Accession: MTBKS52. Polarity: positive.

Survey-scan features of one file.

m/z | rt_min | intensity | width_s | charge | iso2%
134.039 | 1.45 | 1.2e1 | 5 | - | -
157.019 | 1.46 | 3.7e1 | 5 | - | -
391.971 | 1.46 | 1.8e1 | 6 | - | -
130.977 | 1.46 | 1.3e1 | 4 | - | -
140.011 | 1.46 | 9.1e0 | 3 | - | -
115.039 | 1.46 | 7.1e0 | 3 | - | -
495.017 | 1.46 | 5.1e0 | 4 | - | -
136.060 | 1.46 | 3.0e0 | 6 | - | -
544.077 | 1.49 | 1.2e1 | 4 | - | -
427.027 | 1.49 | 1.1e1 | 5 | - | -
250.042 | 1.49 | 7.1e0 | 7 | - | -
158.961 | 1.50 | 1.9e1 | 3 | - | -
187.026 | 1.50 | 1.6e1 | 4 | - | -
463.987 | 1.50 | 1.4e1 | 6 | - | -
222.061 | 1.50 | 3.6e1 | 3 | - | -
461.974 | 1.50 | 2.4e1 | 6 | - | -
133.058 | 1.50 | 1.9e1 | 4 | - | -
118.092 | 1.50 | 6.1e0 | 8 | - | -
141.017 | 1.51 | 3.3e1 | 3 | - | -
454.975 | 1.51 | 1.1e1 | 4 | - | -
147.075 | 1.51 | 1.1e1 | 8 | - | -
409.023 | 1.52 | 3.5e1 | 3 | - | -
128.960 | 1.52 | 1.3e1 | 5 | - | -
322.002 | 1.52 | 1.0e1 | 4 | - | -
175.023 | 1.54 | 3.3e1 | 5 | - | -
115.038 | 1.54 | 1.1e1 | 4 | - | -
102.091 | 1.54 | 7.1e0 | 6 | - | -
442.984 | 1.55 | 3.1e1 | 3 | - | -
232.994 | 1.55 | 7.1e0 | 4 | - | -
147.029 | 1.56 | 3.1e1 | 6 | - | -
589.076 | 1.56 | 2.0e1 | 4 | - | -
189.129 | 1.56 | 1.6e1 | 7 | - | -
291.958 | 1.56 | 2.3e1 | 4 | - | -
120.071 | 1.56 | 4.1e0 | 3 | - | -
140.009 | 1.58 | 1.5e1 | 6 | - | -
235.002 | 1.58 | 5.1e0 | 3 | - | -
123.041 | 1.59 | 2.1e1 | 4 | - | -
116.065 | 1.59 | 9.1e0 | 3 | - | -
294.050 | 1.59 | 4.1e0 | 4 | - | -
113.967 | 1.60 | 2.1e1 | 4 | - | -
